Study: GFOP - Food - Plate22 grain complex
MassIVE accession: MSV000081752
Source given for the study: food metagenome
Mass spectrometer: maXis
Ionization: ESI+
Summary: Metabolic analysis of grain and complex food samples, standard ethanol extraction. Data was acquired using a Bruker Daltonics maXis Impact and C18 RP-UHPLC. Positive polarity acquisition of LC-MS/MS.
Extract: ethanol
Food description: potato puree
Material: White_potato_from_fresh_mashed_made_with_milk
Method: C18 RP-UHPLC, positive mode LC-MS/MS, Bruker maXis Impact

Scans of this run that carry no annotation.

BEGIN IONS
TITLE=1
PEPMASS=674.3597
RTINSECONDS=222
244.125 999
527.276 700
129.100 631
226.115 574
430.225 402
245.125 390
217.130 386
169.132 374
268.161 350
197.125 345
329.177 345
227.101 341
315.142 333
216.095 319
183.146 288
200.100 286
326.166 276
169.095 266
643.370 265
240.130 263
657.323 261
216.131 248
END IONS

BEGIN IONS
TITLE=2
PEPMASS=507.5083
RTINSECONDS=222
129.101 999
116.069 991
136.073 865
226.153 802
175.087 570
110.070 448
231.121 379
227.100 310
104.052 309
70.065 302
169.132 272
266.156 272
84.044 257
244.125 249
217.132 245
130.065 239
342.163 220
86.096 189
197.128 187
84.080 176
203.084 168
245.126 164
END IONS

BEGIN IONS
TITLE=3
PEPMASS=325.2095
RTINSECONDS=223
325.210 999
265.189 908
151.121 619
211.142 186
266.192 130
152.125 58
108.067 38
END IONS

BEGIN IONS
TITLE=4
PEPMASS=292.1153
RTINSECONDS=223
246.110 999
160.074 246
105.069 124
247.114 123
132.079 118
188.068 79
144.080 64
162.090 62
130.064 59
174.090 58
156.079 53
115.053 42
172.074 41
END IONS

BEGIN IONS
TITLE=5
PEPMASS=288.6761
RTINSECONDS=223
110.070 999
223.153 446
178.132 442
116.069 213
251.149 176
246.110 169
70.066 118
224.156 65
138.065 55
111.072 54
86.096 45
179.135 45
160.074 43
206.127 42
95.060 41
END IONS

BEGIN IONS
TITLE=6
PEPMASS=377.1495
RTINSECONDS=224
377.150 999
317.128 423
305.219 340
229.099 118
169.077 114
191.116 110
245.126 102
318.132 77
331.199 69
133.030 69
215.094 69
269.126 69
306.224 64
329.146 52
107.048 52
313.189 51
375.187 50
287.209 50
131.047 48
103.053 47
285.193 45
121.075 41
END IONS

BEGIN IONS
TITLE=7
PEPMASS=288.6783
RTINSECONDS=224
110.071 999
178.133 450
223.155 421
116.070 226
251.149 169
70.066 114
179.137 57
111.074 55
138.065 50
224.157 50
95.060 46
86.097 44
END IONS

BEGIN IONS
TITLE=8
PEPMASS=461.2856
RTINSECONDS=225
343.186 999
297.180 404
242.126 252
325.175 202
344.190 173
442.254 114
310.175 108
110.070 89
223.154 83
298.184 75
279.170 72
129.101 71
225.122 70
197.128 67
198.112 62
281.185 55
137.107 51
180.102 49
251.150 49
182.115 46
243.130 46
156.101 45
END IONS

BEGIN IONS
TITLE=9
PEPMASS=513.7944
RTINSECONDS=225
129.101 999
136.075 448
84.080 281
116.069 202
70.065 184
226.154 174
86.096 173
185.164 172
233.113 153
335.142 151
231.122 138
187.109 134
110.070 131
120.079 127
183.148 123
511.195 114
372.188 113
326.172 112
207.112 108
115.087 98
244.133 97
299.148 94
END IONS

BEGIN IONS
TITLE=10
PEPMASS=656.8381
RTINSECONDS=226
244.128 999
245.114 991
489.234 227
356.193 216
147.075 208
243.109 207
217.132 195
136.074 181
129.102 167
567.291 161
228.134 154
391.195 140
120.081 119
86.097 118
101.071 117
292.128 116
519.291 105
240.135 105
227.101 101
239.149 92
246.119 92
268.166 92
END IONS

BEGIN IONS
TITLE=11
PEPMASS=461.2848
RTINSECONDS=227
129.102 999
343.186 551
110.071 361
136.076 304
459.250 303
223.154 265
242.126 218
84.081 206
197.129 203
226.153 197
215.137 191
297.183 189
263.141 188
231.124 180
360.191 169
120.082 168
325.178 156
251.149 152
70.066 147
86.097 142
116.070 140
344.187 139
END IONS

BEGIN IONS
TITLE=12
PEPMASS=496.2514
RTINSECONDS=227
129.102 999
173.128 691
136.075 482
377.170 474
341.149 422
187.144 382
233.128 382
201.124 374
133.060 335
245.115 287
215.138 267
359.160 250
143.118 250
86.097 246
70.066 224
494.260 210
120.079 206
227.067 205
84.081 191
302.171 184
226.155 177
110.072 150
END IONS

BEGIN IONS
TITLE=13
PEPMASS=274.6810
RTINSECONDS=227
175.119 999
86.097 915
253.166 630
112.087 339
120.081 329
158.092 272
185.104 247
70.066 220
115.086 210
271.176 181
263.139 162
211.145 140
156.113 134
262.156 130
116.071 119
194.118 116
130.097 107
246.112 99
254.168 88
270.192 84
131.118 82
183.149 81
END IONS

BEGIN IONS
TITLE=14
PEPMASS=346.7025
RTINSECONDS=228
345.181 999
288.203 700
299.176 457
253.166 336
239.154 293
86.097 293
322.188 292
305.161 283
175.118 247
184.098 236
185.105 195
285.160 194
271.144 182
244.120 173
269.165 153
225.138 149
183.090 117
170.096 104
263.139 101
120.082 98
300.178 91
112.087 90
END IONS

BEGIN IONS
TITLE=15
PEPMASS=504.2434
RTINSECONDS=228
129.102 999
136.075 471
120.081 432
502.221 407
315.155 350
86.097 326
116.071 315
155.116 314
200.139 308
350.185 305
183.149 299
141.102 289
502.254 284
487.296 275
110.071 256
388.230 237
84.082 236
253.129 223
342.169 216
183.115 216
457.208 203
226.155 185
END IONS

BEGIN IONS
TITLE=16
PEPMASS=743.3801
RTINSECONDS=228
233.129 999
658.329 626
658.826 523
201.087 489
261.123 484
143.117 455
244.128 424
218.115 343
200.101 336
659.328 280
129.102 275
136.075 224
528.270 215
444.706 180
528.762 178
171.113 177
70.066 170
234.131 168
428.247 157
363.176 136
226.158 131
169.134 128
END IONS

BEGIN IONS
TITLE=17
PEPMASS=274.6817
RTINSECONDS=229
86.097 999
175.119 848
177.103 565
253.165 426
120.081 368
112.087 337
70.066 228
185.104 217
115.087 194
262.155 136
263.139 129
158.093 127
271.178 125
95.061 117
116.072 116
156.115 113
161.071 103
149.108 102
211.145 95
200.107 92
130.098 91
194.117 79
END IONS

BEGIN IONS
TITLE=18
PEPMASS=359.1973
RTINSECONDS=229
359.197 999
299.176 526
151.123 251
211.144 172
300.178 90
103.054 71
131.049 55
107.049 54
END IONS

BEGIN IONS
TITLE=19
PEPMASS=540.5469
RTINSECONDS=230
217.119 999
129.102 786
120.081 675
207.113 674
86.097 425
251.121 351
235.108 347
70.066 296
226.155 280
279.116 238
203.116 234
366.148 214
136.075 190
203.087 180
175.090 174
173.128 155
84.081 146
350.155 146
183.148 146
211.144 142
421.196 139
201.124 137
END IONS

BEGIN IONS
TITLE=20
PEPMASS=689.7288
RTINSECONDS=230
244.129 999
129.102 528
386.203 378
240.133 322
243.109 320
243.135 311
173.129 306
239.149 270
132.102 258
147.075 257
229.100 224
245.129 211
226.119 199
369.180 190
399.204 180
201.121 172
230.113 170
503.247 160
227.102 153
371.196 139
342.185 135
258.109 133
END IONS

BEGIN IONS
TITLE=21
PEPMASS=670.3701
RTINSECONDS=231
200.103 999
201.087 945
129.102 890
226.119 873
643.379 837
216.098 763
530.294 739
354.214 729
216.134 717
425.252 500
218.113 483
632.376 423
524.319 405
370.719 364
198.124 364
101.071 362
632.876 334
84.045 323
70.066 309
105.066 288
303.130 282
644.383 266
END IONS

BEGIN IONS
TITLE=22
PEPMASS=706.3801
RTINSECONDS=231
200.102 999
201.087 974
129.102 883
226.119 827
216.134 666
216.099 610
643.379 588
218.114 486
530.296 486
354.213 430
681.909 418
370.721 388
632.376 376
84.045 367
524.321 359
244.130 330
183.148 328
682.411 324
425.251 312
198.124 283
101.071 274
70.066 273
END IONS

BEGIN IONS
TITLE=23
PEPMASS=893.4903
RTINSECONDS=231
893.490 999
632.376 400
681.910 381
682.410 299
643.378 286
530.294 285
216.099 268
354.213 267
839.501 258
632.876 241
129.102 226
226.118 222
216.134 221
524.320 208
425.254 142
682.912 142
245.112 124
218.114 119
633.377 116
840.507 105
431.227 98
201.087 96
END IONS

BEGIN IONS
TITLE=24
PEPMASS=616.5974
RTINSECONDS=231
129.102 999
540.007 562
216.134 421
244.129 344
201.088 326
226.118 324
200.103 323
315.204 322
136.076 273
183.150 228
169.133 223
428.288 196
70.066 187
218.112 186
558.019 183
477.992 182
198.124 181
524.322 178
297.194 177
425.251 171
369.249 166
197.129 153
END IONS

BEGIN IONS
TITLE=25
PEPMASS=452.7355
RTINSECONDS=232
187.144 999
215.139 279
217.082 248
187.108 185
86.097 137
189.086 105
188.147 102
431.214 94
294.145 90
229.118 79
102.055 78
84.045 77
183.113 76
212.092 72
413.204 69
166.086 68
142.123 66
312.157 65
316.151 62
171.077 62
141.102 57
132.102 54
END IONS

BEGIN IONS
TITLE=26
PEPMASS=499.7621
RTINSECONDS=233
355.161 999
226.118 839
143.118 540
454.230 436
86.097 259
356.165 220
198.124 207
129.103 191
148.060 173
185.055 154
115.087 153
258.108 142
426.236 138
228.050 137
245.076 128
262.104 125
130.050 123
203.066 120
455.231 119
244.130 118
357.175 107
70.066 106
END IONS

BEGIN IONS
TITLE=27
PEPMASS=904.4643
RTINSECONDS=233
904.464 999
431.214 603
530.283 476
659.326 360
215.139 350
502.288 283
512.272 257
187.144 228
774.359 193
413.204 192
887.442 182
316.151 180
641.315 170
445.193 163
773.369 148
531.286 139
432.218 131
375.188 127
660.329 125
690.332 120
246.145 118
316.187 118
END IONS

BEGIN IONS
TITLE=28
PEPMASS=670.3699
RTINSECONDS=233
244.128 999
129.102 980
226.119 709
201.087 696
200.102 639
643.377 584
216.134 577
216.098 470
354.215 439
530.290 433
632.371 356
524.320 349
198.123 348
215.138 330
136.075 329
229.154 328
169.133 325
425.253 322
70.066 317
147.077 306
183.149 300
245.131 299
END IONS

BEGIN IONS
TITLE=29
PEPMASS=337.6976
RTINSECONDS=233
105.070 999
238.119 290
275.176 103
146.059 94
301.150 93
106.073 91
86.097 79
186.087 60
103.053 59
335.158 57
196.133 43
140.072 43
263.137 40
END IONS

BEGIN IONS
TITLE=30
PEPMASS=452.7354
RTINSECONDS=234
187.144 999
217.081 238
215.139 211
187.108 190
86.097 142
129.102 113
229.119 108
84.045 104
189.086 102
294.145 101
142.123 87
166.086 85
188.147 80
212.093 80
102.054 76
431.217 72
183.113 69
311.195 68
312.155 64
141.102 60
293.186 57
143.118 56
END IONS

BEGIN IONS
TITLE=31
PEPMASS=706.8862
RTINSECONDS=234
706.885 999
650.343 444
300.119 408
425.240 365
650.847 339
371.157 303
305.182 291
204.134 279
472.203 241
454.193 213
183.149 183
129.102 179
404.251 174
211.144 170
519.278 166
185.092 149
651.345 138
585.289 136
197.128 132
157.097 131
632.361 129
70.066 118
END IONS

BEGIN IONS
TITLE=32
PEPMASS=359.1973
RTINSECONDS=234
359.197 999
299.176 646
151.123 234
211.144 140
300.178 107
103.054 60
131.049 55
107.049 49
END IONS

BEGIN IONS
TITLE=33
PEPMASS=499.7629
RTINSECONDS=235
129.102 999
136.075 483
355.162 395
383.217 331
459.270 325
226.119 324
143.116 235
84.081 223
310.176 214
351.227 213
120.081 210
214.108 205
110.071 195
86.097 186
454.231 182
454.288 177
226.156 172
198.123 171
356.166 168
411.268 166
115.085 163
70.066 161
END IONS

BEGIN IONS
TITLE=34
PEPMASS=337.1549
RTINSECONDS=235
105.070 999
146.060 364
337.154 284
238.118 230
275.176 174
301.150 93
186.086 88
103.055 84
106.074 69
171.091 52
86.095 47
263.140 47
321.182 44
END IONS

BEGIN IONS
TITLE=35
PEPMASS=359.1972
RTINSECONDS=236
359.197 999
299.175 670
151.123 297
211.144 146
300.178 122
131.049 70
103.054 67
107.049 63
152.125 27
END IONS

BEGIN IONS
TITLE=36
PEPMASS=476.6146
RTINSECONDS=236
230.113 999
129.102 539
226.118 539
213.087 399
70.066 263
339.203 236
84.081 231
86.098 227
468.245 215
136.076 185
198.123 172
133.062 171
215.139 155
115.087 151
231.116 150
292.165 141
197.130 105
183.149 105
247.145 102
415.271 88
391.234 84
309.193 84
END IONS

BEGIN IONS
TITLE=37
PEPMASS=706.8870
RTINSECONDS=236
129.102 999
706.888 838
263.139 807
650.344 500
305.183 405
169.134 401
300.121 388
425.242 380
244.130 374
371.157 320
197.127 311
120.080 296
204.136 274
146.060 273
70.066 272
226.152 271
211.143 269
472.205 256
86.097 235
454.195 235
650.848 230
183.150 219
END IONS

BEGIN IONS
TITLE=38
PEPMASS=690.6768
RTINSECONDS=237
428.215 999
331.162 459
380.172 309
120.081 287
269.107 282
226.118 268
429.216 261
485.240 259
397.166 245
278.150 223
673.343 223
323.171 218
296.161 207
395.230 197
682.352 196
363.179 184
195.113 172
682.852 160
526.269 154
632.819 152
314.135 135
623.812 131
END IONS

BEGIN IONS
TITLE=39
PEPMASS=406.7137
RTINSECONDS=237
136.076 999
299.139 333
183.149 196
159.077 184
327.135 156
120.065 143
137.078 100
300.143 77
211.143 74
70.066 63
268.165 53
177.086 49
86.097 49
129.103 43
119.048 43
102.054 41
197.128 41
END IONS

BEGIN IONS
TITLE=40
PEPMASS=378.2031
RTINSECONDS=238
349.163 999
144.080 659
289.142 642
244.143 268
350.166 265
263.140 260
175.074 253
290.149 251
293.100 228
176.079 215
245.152 209
243.136 204
233.078 152
129.102 127
304.166 126
198.112 118
120.080 117
189.089 113
234.084 109
230.127 107
174.068 105
216.075 102
END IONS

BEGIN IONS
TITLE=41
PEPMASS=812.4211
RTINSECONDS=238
387.224 999
327.135 256
211.144 251
183.149 232
299.139 226
388.228 224
268.166 114
486.292 92
136.076 86
369.214 79
812.420 68
328.138 59
290.171 55
426.203 54
300.145 46
END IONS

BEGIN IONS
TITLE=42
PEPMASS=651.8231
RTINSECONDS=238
129.102 999
634.329 955
313.155 905
270.122 856
136.076 845
216.123 739
217.133 560
244.129 541
361.177 527
343.166 526
110.070 515
263.138 470
70.066 418
155.082 395
234.133 390
635.329 389
133.086 386
245.124 367
428.213 361
337.222 349
341.149 311
365.220 309
END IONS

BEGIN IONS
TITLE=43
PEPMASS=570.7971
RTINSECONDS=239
136.076 999
217.134 777
270.120 646
235.144 440
337.224 279
110.071 266
245.128 256
155.082 228
502.278 213
317.670 204
537.279 194
365.219 152
474.284 142
480.258 139
263.139 125
218.137 121
120.081 121
252.133 114
183.149 112
439.730 108
70.066 108
137.079 98
END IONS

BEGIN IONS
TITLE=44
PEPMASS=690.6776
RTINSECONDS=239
428.215 999
331.161 523
380.172 301
269.107 274
485.242 255
397.166 253
120.080 252
429.217 241
226.119 235
278.150 201
673.345 199
682.351 199
195.113 183
323.172 175
395.230 173
363.178 170
296.161 168
485.744 166
682.854 158
623.812 138
380.674 136
314.136 131
END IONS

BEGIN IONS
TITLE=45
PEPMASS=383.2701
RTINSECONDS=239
383.270 999
270.149 783
184.113 243
271.152 169
255.125 120
136.077 65
169.087 58
297.233 54
252.126 50
339.279 47
110.071 44
278.139 42
185.116 42
120.081 38
END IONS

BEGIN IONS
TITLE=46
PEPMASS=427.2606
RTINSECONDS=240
383.270 999
270.149 910
384.273 285
184.112 246
271.153 164
255.125 160
339.279 61
297.233 54
185.115 44
240.177 41
END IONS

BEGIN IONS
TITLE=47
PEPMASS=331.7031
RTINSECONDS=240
288.203 999
322.187 754
305.161 706
141.102 693
175.119 670
253.166 661
86.097 659
120.081 492
155.118 404
166.086 360
113.108 357
112.087 313
110.023 263
183.141 244
200.139 235
263.139 226
211.144 191
183.113 184
262.155 174
185.103 172
158.094 167
289.204 151
END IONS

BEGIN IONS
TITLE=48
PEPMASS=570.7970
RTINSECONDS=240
136.076 999
217.134 713
270.120 566
235.144 367
110.071 308
337.224 226
155.082 218
245.128 210
502.279 170
317.669 167
537.280 156
263.139 142
365.218 131
70.066 131
183.149 129
120.081 128
480.256 124
252.134 122
218.137 104
474.285 103
129.101 94
439.730 84
END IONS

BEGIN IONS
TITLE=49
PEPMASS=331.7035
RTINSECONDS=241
288.203 999
141.102 662
322.188 612
175.118 520
86.097 514
120.081 492
273.142 490
253.165 467
305.159 423
329.187 411
113.107 349
112.088 317
166.087 280
110.024 242
183.138 228
89.042 223
155.118 222
70.067 172
185.106 163
115.087 162
271.178 159
183.115 157
END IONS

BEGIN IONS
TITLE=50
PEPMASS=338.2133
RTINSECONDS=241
110.071 999
223.155 782
251.150 401
178.134 394
215.138 169
70.067 141
183.150 104
277.171 100
224.157 82
138.066 78
211.144 64
111.073 63
86.097 62
206.128 61
252.154 57
330.192 47
279.185 45
179.136 42
END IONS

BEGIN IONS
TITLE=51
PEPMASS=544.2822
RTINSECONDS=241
263.140 999
129.103 726
226.155 691
136.075 464
70.066 421
175.089 403
169.133 304
217.132 289
266.161 270
104.053 265
120.081 262
110.071 261
231.124 249
130.068 225
264.142 218
181.097 161
326.172 153
84.081 147
203.083 145
86.098 140
376.196 134
197.129 131
END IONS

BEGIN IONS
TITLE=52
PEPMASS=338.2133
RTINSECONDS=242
110.071 999
223.155 662
190.087 428
178.133 423
250.108 345
251.150 314
277.169 268
313.117 242
136.038 233
236.091 175
295.106 166
70.066 151
215.139 141
105.070 116
164.107 115
232.098 95
278.174 87
224.159 84
138.066 79
254.102 75
206.130 63
296.113 61
END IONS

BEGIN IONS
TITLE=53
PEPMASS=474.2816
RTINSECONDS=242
343.187 999
357.202 889
474.282 475
242.125 448
311.196 409
297.183 351
456.270 252
344.190 214
358.207 213
325.177 180
339.191 179
225.123 117
243.132 103
293.187 96
129.102 95
197.128 94
295.202 94
324.191 93
198.114 92
312.201 85
181.061 84
298.184 82
END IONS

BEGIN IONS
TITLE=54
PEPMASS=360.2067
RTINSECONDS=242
299.177 999
185.107 506
300.179 219
245.128 112
184.099 93
186.111 90
END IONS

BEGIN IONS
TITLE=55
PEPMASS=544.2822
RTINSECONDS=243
129.102 999
263.139 947
226.156 899
136.076 687
120.081 337
70.066 334
104.053 325
231.123 312
217.135 311
175.088 310
169.134 300
266.159 272
84.082 240
102.055 225
197.126 218
256.096 214
110.072 197
130.067 197
203.085 192
84.044 187
392.188 180
86.098 173
END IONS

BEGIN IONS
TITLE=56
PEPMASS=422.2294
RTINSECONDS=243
405.204 999
359.198 772
117.056 480
181.060 323
129.102 284
406.206 249
231.120 212
290.127 210
120.081 210
265.157 197
136.074 194
258.124 182
360.199 180
199.072 169
110.097 168
260.147 163
212.122 147
236.104 140
86.097 133
315.209 132
212.152 131
291.130 123
END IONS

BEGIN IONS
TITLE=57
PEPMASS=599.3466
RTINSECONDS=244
187.108 999
173.128 539
129.102 231
287.099 141
86.097 111
188.110 101
201.123 97
263.139 94
585.299 74
412.293 62
372.190 59
174.132 58
226.155 56
70.066 54
469.207 53
487.216 53
136.075 53
84.081 52
120.081 50
470.273 40
END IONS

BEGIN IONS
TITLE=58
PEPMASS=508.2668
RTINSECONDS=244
391.187 999
345.182 480
392.190 241
373.177 235
508.266 231
136.075 170
181.061 132
490.258 108
346.184 104
290.126 95
120.081 88
327.168 79
358.179 75
129.101 74
199.071 71
198.115 57
374.180 52
230.117 48
281.186 46
248.130 45
393.194 43
84.081 42
END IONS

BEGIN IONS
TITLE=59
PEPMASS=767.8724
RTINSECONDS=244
203.103 999
136.076 413
204.105 113
366.167 89
549.774 75
435.716 59
742.372 57
579.306 49
585.792 49
585.293 47
550.275 43
END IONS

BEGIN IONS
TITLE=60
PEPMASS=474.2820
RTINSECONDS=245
343.187 999
474.282 314
263.140 312
383.306 280
297.181 279
129.102 197
325.177 195
344.192 188
242.127 170
384.309 154
270.186 135
307.166 131
229.152 112
120.081 109
456.274 106
472.267 104
357.204 103
136.075 95
197.127 87
298.186 86
324.190 86
200.106 85
END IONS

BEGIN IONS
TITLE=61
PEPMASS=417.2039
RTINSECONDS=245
417.203 999
316.143 306
256.121 291
371.197 192
344.174 154
311.175 106
284.152 103
257.127 93
317.147 83
283.144 75
357.180 68
271.145 66
197.108 59
314.163 58
285.124 55
372.201 50
297.162 49
345.179 47
184.100 47
242.116 44
258.134 39
183.092 38
END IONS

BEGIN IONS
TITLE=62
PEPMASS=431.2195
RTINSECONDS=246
431.219 999
270.137 224
330.159 206
371.198 113
385.213 97
325.192 70
271.143 57
331.163 54
300.148 37
299.139 35
256.131 35
269.131 34
257.133 33
372.202 33
401.204 25
384.272 23
345.180 22
120.080 22
386.215 21
316.153 21
244.122 21
357.182 20
END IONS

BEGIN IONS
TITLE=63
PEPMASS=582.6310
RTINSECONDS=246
263.140 999
244.130 541
110.072 534
129.102 499
226.155 379
169.133 312
136.075 309
70.066 293
266.161 199
147.076 185
264.142 164
197.128 160
395.207 158
120.082 157
217.134 147
326.174 145
245.130 140
166.087 139
526.248 137
181.097 123
155.089 119
240.134 113
END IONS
